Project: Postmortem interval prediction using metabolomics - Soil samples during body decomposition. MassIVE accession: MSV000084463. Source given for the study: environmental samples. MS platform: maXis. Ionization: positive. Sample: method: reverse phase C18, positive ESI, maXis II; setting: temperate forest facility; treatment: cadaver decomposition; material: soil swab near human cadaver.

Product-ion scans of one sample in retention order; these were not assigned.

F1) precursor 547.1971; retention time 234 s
mz,intensity
337.1037,999
338.1067,160
233.0803,138
209.1172,38
339.1129,36
374.2301,31
545.2535,29
340.1128,28
335.1870,28
337.0099,28
489.2357,28
343.1928,27
230.0466,26
491.2539,25
307.0555,23
403.1877,23
194.1344,23
294.0833,22
207.1377,21
269.1731,21
338.0643,21
528.3433,21
200.0958,20
337.1880,20

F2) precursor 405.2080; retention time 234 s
mz,intensity
387.1870,999
227.1101,911
369.2715,896
227.1290,888
188.0898,785
229.0591,697
403.2272,658
189.1124,634
249.1477,626
191.1117,618
317.0813,618
245.1617,595
243.1162,579
388.1889,571
181.0529,555
77.0424,531
189.0867,523
147.0941,500
203.1074,460
276.1749,452
329.1802,452
151.1092,436
199.1096,436
338.1115,428
364.1720,412
199.0565,404
211.1351,404
288.1078,404
295.1923,404
299.1362,396
339.2197,396
270.1429,388
311.1553,388
103.9859,381
200.1140,381
195.1633,373

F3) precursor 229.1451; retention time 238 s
mz,intensity
229.1447,999
109.1035,201
211.1252,74
149.0585,63
173.1120,45
224.0627,44
136.1207,38
131.0654,37
211.0574,35
193.1181,33
210.1478,29
95.0829,27
181.0423,27
188.9849,22
215.0598,21

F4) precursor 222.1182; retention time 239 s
mz,intensity
159.9682,999
222.1219,893
195.1368,802
198.0086,787
178.1237,727
153.0638,666
133.0938,636
189.0405,590
149.0022,318
181.8847,303
139.0058,227
175.1450,182

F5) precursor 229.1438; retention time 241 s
mz,intensity
207.0382,999
125.0946,867
149.0604,845
226.9800,790
105.0333,714
103.0689,692
206.9884,647
173.1601,637
213.1494,637
151.1118,615
211.1397,582
126.1092,560
146.9580,549
103.0395,527
174.9918,351
125.1654,329
149.1247,219

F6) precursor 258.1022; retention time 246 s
mz,intensity
215.0213,999
164.0783,623
163.0764,506
240.1232,463
197.0151,377
239.1192,202
160.9904,196
258.1062,185
178.9869,177
239.1610,172
117.0900,164
209.0683,150
173.0499,140
198.0173,137
105.0335,121
165.0825,121
179.0035,116
196.9782,111
118.0878,108
106.0439,107
229.0348,107
152.0899,105
255.0495,103
111.1212,99
175.0740,99
163.0491,95
155.0378,94
171.1100,92
241.1294,91
105.0012,89
169.1113,87
181.0210,87
226.0951,87
239.0793,86
105.0159,84
237.0323,83

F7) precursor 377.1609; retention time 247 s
mz,intensity
258.1068,999
375.1818,714
357.2006,644
149.0572,425
148.9811,397
175.0775,383
295.0714,369
261.1165,350
123.1201,341
360.2189,318
106.0261,313
183.1363,313
99.0803,303
255.0458,303
375.0889,299
160.9911,290
243.1785,285
311.1828,275
216.1036,266
233.0811,266
352.2162,266
356.2034,261
315.2272,257
173.1119,252
250.0704,252
361.2005,252
104.9452,247
176.0996,247
95.0570,243
156.1447,238
258.0537,238
258.2009,238
296.0159,238
358.1694,238
123.0380,233
197.0861,233

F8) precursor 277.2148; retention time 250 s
mz,intensity
233.1349,999
91.0541,381
205.1050,310
159.1203,301
241.1701,272
105.0706,225
218.1100,218
234.1309,211
155.0864,206
259.2056,189
219.1112,184
106.0727,175
258.1288,167
105.0461,165
149.1300,165
107.0852,162
122.0180,160
271.1689,160
191.0809,145
109.1043,143
240.1182,138
149.0830,133
173.1264,133
207.0487,131
231.2076,128
95.0850,126
145.0815,126
192.0795,126
217.0720,126
260.0845,126
117.0711,124
204.0939,124
191.0357,121
202.1810,121
275.1864,121
161.1375,119

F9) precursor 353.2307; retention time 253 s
mz,intensity
353.2295,999
351.2161,428
351.1706,155
135.0481,55
207.1359,52
169.0925,51
151.0811,48
235.1316,48
332.0341,46
191.1064,45
201.1510,43
273.0943,41
279.1581,40
259.1727,37
239.0953,36
277.1440,36
169.1240,36
333.1928,36
351.2637,36
269.1647,35
338.4100,35
189.1301,34
196.1209,34
289.1854,34
166.0762,33
235.2119,33
254.0825,33
335.2098,33
293.1549,32
350.0877,32
266.1943,31
139.0779,31
278.0609,31
337.1506,31
115.0588,28
177.0794,28

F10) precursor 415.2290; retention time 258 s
mz,intensity
415.2319,999
261.0928,459
397.2619,361
230.2101,353
261.1105,353
302.2213,348
227.1304,327
169.0406,283
303.2092,267
277.1920,246
100.1019,215
413.2248,202
352.2600,195
397.1726,195
138.0728,189
327.0847,174
231.2161,166
244.1272,166
301.1568,166
191.1405,161
413.1861,161
97.1020,158
161.1014,158
175.1024,158
348.1161,158
398.2120,156
130.1058,153
131.0823,150
379.2232,150
137.0790,145
147.1078,145
253.0181,140
223.1215,138
335.1794,138
129.0574,132
139.1121,132

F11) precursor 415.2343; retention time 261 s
mz,intensity
415.2355,999
295.2253,466
165.0999,391
397.2126,346
239.1182,312
295.1609,308
171.1051,296
107.0849,291
175.1028,291
413.2181,283
130.1291,275
98.1044,266
191.1132,266
397.3415,266
247.0963,262
264.1064,258
131.1335,254
278.2119,254
352.2562,246
367.1632,246
185.0257,241
359.1682,241
302.1998,237
342.2443,237
264.1542,233
172.1377,229
235.1060,229
264.2147,229
213.1064,225
270.1395,225
97.0980,221
227.1219,221
175.0415,216
189.1088,212
245.1224,212
275.1866,212

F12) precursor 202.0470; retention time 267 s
mz,intensity
202.0486,999
87.0329,214
103.0618,194
103.0815,139
191.0533,133
152.9956,131
182.0404,120
160.0789,102
171.0373,94

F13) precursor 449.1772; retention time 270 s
mz,intensity
449.1821,999
447.2257,155
227.1313,111
241.1489,111
245.1420,109
333.0867,92
233.0739,87
429.2336,71
237.1486,58
334.1008,53
245.1176,50
307.1644,46
243.1580,46
285.1007,46
311.1983,46
447.1707,46
430.2599,44
260.1680,44
377.1707,41
434.2665,41
243.1339,40
371.1710,38
209.0612,37
412.2144,37
331.1477,35
375.1329,35
203.0565,33
242.1482,32
262.1007,32
405.1664,32
257.1008,31
261.1543,31
276.1764,31
349.1902,31
447.2809,31
383.1681,30

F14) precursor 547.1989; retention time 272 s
mz,intensity
337.1068,999
337.0603,182
338.1047,153
233.0795,103
307.1928,43
511.3019,43
234.0739,40
123.0774,39
333.2095,39
277.1134,39
337.0217,37
385.2284,37
124.0836,36
369.2006,35
264.2341,34
265.1393,34
261.1086,34
393.2120,33
545.3415,33
334.1171,33
217.0995,31
179.0976,30
402.2095,29
133.0048,29
95.0113,28
245.1149,28
91.0574,28
366.1489,28
493.1689,28
509.3749,28
338.0312,27
312.1193,27
513.1636,27
169.1590,26
305.1634,26
453.3072,26

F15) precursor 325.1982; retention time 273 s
mz,intensity
179.0960,999
291.1881,999
323.1826,854
277.2089,806
167.1092,596
291.1119,596
323.2139,564
168.1374,556
177.1250,540
265.2178,532
283.2722,524
95.0846,516
125.1030,516
239.1043,516
265.2488,516
155.1062,508
249.2199,491
119.0852,475
289.1930,475
99.0427,467
149.1054,435
161.0852,435
207.1075,435
209.1183,435
97.0892,427
129.1052,419
323.1347,419
91.0534,411
306.1971,411
221.0517,403
251.0443,403
245.1471,395
290.1790,395
145.0954,379
183.1182,371
189.1137,371

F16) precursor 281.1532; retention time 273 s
mz,intensity
281.1542,999
211.0783,140
279.1581,125
187.1190,118
247.2411,102
107.0515,101
147.0796,98
279.2035,78
133.0633,77
239.1057,67
263.1630,63
265.2584,61
171.1215,58
109.0978,56
173.1289,53
185.0344,53
121.0647,52
191.1800,51
122.8747,49
172.1238,48
97.0829,46
197.0591,46
147.0411,45
113.0879,44
95.0852,43
163.1440,43
227.1324,43
117.0684,42
127.1159,42
145.0663,42
169.0546,42
225.0777,42
262.1843,42
135.0779,42
250.0577,42
146.0634,41

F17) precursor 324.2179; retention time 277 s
mz,intensity
324.2162,999
208.1332,512
306.2016,368
307.2099,277
135.0831,245
226.1339,233
105.0050,162
81.0734,140
153.0947,138
281.1372,133
243.0774,131
180.1055,129
209.1212,129
307.1610,129
110.1073,125
301.0768,125
189.1134,121
249.1774,119
293.2106,117
154.1150,115
215.1362,115
107.0922,111
109.0059,111
275.1112,111
97.0994,109
155.0071,109
177.1694,109
160.9805,107
210.0709,107
181.0706,105
129.0602,103
161.1017,103
163.1117,103
246.9147,103
212.1347,101
233.1151,101

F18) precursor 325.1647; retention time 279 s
mz,intensity
325.1665,999
208.1377,893
323.1549,595
291.1464,586
283.2657,476
259.1744,389
99.0405,384
273.1818,365
305.2166,360
121.0990,355
201.1414,351
239.0494,346
161.1208,327
309.2170,327
265.1808,322
190.1147,317
194.0814,307
165.0980,303
113.0964,298
149.0948,298
293.2160,298
153.0966,288
151.1101,279
167.0968,269
223.0182,269
95.0688,264
307.1797,264
167.0633,259
248.2275,259
289.2145,259
185.0856,255
264.1839,255
123.0809,250
164.1167,245
289.1398,235
247.2344,231

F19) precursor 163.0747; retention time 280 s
mz,intensity
163.0779,999
105.0324,300
106.0251,224
121.1045,75
132.9688,68

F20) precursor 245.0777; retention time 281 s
mz,intensity
155.1373,999
240.9015,881
163.1586,808
167.0986,749
181.1230,734
189.1216,690
203.0290,690
151.1139,632
173.1197,588

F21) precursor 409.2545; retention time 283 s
mz,intensity
409.2558,999
355.2638,343
407.2371,181
373.2690,107
356.2664,76
407.2057,49
293.1339,42
261.1836,41
392.2955,41
374.2723,40
95.0523,37
391.2570,37
273.1805,36
181.0866,35
373.2228,34
107.0799,31
115.0730,29
387.1671,28
265.1640,27
179.1118,26
251.2044,26
253.1447,26
376.2113,26
165.0976,26
149.0589,25
171.1208,25
209.0577,25
306.1452,25
353.2682,25
207.0950,25
99.0436,24
269.1418,24
319.2283,24
281.1218,24
187.1032,23
277.1706,23

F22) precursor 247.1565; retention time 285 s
mz,intensity
145.0911,999
191.0930,292
89.0273,254
113.0923,251
146.0689,247
192.1615,243
135.0832,228
245.0732,228
98.9927,224
127.0681,209
95.0536,205
219.1477,160
95.0759,140
193.0155,76
193.1206,49

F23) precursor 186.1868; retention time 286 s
mz,intensity
186.1859,999
157.1187,167
180.0243,167
182.1229,157
109.1032,154
125.1309,151
97.0899,148

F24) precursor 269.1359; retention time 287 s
mz,intensity
251.2013,999
267.1616,707
93.0660,687
98.1052,614
184.0870,531
211.1952,500
211.0922,489
246.0452,489
123.1171,427
265.0795,427
163.1141,416
267.1324,354
253.1472,312
229.2250,291
186.9443,219
162.1329,198
228.1162,177

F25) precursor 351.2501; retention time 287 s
mz,intensity
351.2519,999
349.2015,616
147.1178,165
259.2061,165
349.1648,162
113.0981,160
349.2437,157
261.1966,152
233.0535,146
209.0900,135
260.1682,129
305.2421,119
205.1165,118
277.2061,118
233.1358,114
333.2431,113
259.1707,111
91.0536,110
175.1465,107
109.0635,105
231.2130,105
261.2230,102
95.0603,97
269.1626,94
107.0604,93
190.0733,93
297.2354,93
105.0320,91
137.1409,89
171.0985,89
190.9692,89
277.1417,89
315.1595,89
165.1098,88
241.1958,88
333.3020,88

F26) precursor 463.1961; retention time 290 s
mz,intensity
463.1933,999
461.2635,186
444.2694,153
306.1369,93
307.1336,89
395.2157,89
248.0394,86
111.0824,83
341.1575,81
280.1797,78
277.1094,77
125.0924,75
339.1214,75
461.3565,75
443.3279,74
249.1419,72
201.9838,71
337.1676,71
461.2214,71
261.0991,69
443.2984,69
169.0967,68
209.1527,66
261.0245,66
303.1277,66
332.1445,65
264.1689,63
461.0890,63
248.0913,62
245.1408,60
292.2257,60
304.0901,60
385.1301,60
233.0865,59
297.1642,58
315.1776,58

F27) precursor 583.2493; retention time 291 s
mz,intensity
337.1024,999
338.1086,179
335.2166,149
581.3434,129
261.1145,103
267.1562,94
337.2303,86
580.3614,84
269.1426,71
581.2930,71
339.2209,69
247.0568,58
320.1894,57
347.1933,56
289.1753,55
368.0424,54
336.2188,54
271.1773,53
291.1448,52
336.1867,51
403.1759,51
523.1702,51
581.0449,51
353.1997,50
451.1846,48
207.0522,47
239.0897,44
198.1563,44
375.1294,44
105.0258,43
305.1822,42
306.1578,42
581.1011,42
395.2054,41
568.3722,41
480.3031,41

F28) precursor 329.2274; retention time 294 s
mz,intensity
265.2085,999
149.0591,741
293.1897,433
275.1908,385
294.1796,377
265.1824,370
329.2300,317
311.2076,308
313.2062,296
173.1169,261
266.2084,255
165.0671,240
95.0858,222
231.0867,213
125.0933,208
133.0894,205
157.1150,202
93.0656,199
257.2035,196
155.0983,193
165.0424,193
91.0554,190
211.1384,190
264.1759,187
109.0646,184
109.0959,181
123.0444,169
199.1315,169
181.0832,166
229.0365,166
247.2028,166
175.0784,163
193.1233,163
327.2595,163
111.0098,157
311.2441,157

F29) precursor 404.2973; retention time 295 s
mz,intensity
229.1433,999
269.1729,387
351.2538,365
277.2098,265
173.1213,191
229.1043,190
257.1393,122
247.1504,118
370.2693,116
352.2588,101
163.0782,97
179.1392,96
199.1513,92
371.2187,92
191.1337,88
105.0356,85
245.1332,85
270.1775,85
95.0484,84
169.1042,84
230.1396,83
245.0912,83
210.1221,82
121.1084,80
127.0694,80
259.1938,80
368.2602,80
290.1048,78
134.1085,74
231.1737,74
402.2603,74
282.2518,72
353.2785,72
159.1186,71
254.1738,71
196.0338,70

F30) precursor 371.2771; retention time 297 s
mz,intensity
371.2722,999
229.1452,545
353.1992,419
369.2620,417
351.2501,405
277.2118,321
279.2355,297
278.2176,250
263.1979,248
269.1809,244
352.2405,244
353.2595,222
227.1205,210
165.1283,201
107.0881,195
354.2742,189
261.2202,183
355.2212,179
369.3000,159
215.0772,153
151.1125,151
174.1291,151
110.1029,149
351.1693,149
239.1651,145
369.1725,138
91.0520,136
215.1341,136
107.0751,132
241.1379,132
281.2049,132
151.0264,130
260.1847,128
231.2022,126
169.0251,124
213.1120,124
